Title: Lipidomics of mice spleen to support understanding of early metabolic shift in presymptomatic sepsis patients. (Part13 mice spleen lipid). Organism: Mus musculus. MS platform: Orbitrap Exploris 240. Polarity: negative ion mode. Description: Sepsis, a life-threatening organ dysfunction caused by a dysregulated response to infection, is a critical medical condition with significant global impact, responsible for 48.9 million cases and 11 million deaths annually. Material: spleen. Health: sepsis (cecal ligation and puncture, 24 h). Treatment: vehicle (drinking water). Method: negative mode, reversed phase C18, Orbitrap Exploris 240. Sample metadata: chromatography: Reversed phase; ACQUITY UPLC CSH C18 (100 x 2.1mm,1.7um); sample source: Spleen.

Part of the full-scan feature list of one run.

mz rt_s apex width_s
687.150 457 3.3e5 7
879.122 457 3.3e5 7
819.549 457 2.7e5 13
1130.463 457 1.5e5 10
917.543 457 1.5e5 6
507.121 457 1.4e5 9
1001.508 458 3.2e5 9
967.175 458 2.9e5 8
877.121 458 2.7e5 4
878.123 458 2.7e5 6
886.520 458 2.5e5 9
970.173 458 2.3e5 3
373.045 458 2.1e5 8
950.493 458 1.8e5 10
1013.088 458 1.6e5 6
795.533 458 1.5e5 9
938.534 458 5.0e5 12
742.539 458 1.8e5 6
948.491 458 1.6e5 9
1006.522 458 1.5e5 6
505.051 459 9.3e5 6
445.085 459 8.4e5 7
854.522 459 3.5e5 10
1068.493 459 2.1e5 13
880.121 459 1.9e5 5
993.487 459 1.8e5 8
858.525 459 1.7e5 9
757.191 460 1.3e6 6
932.517 460 1.2e6 10
822.186 460 8.0e5 8
792.531 460 7.5e5 10
641.106 460 4.8e5 7
860.518 460 3.2e5 10
849.084 460 2.9e5 7
916.540 460 2.7e5 8
857.119 460 2.6e5 6
1062.477 460 2.3e5 7
931.076 460 1.6e5 7
954.508 460 1.4e5 9
829.193 460 8.8e5 8
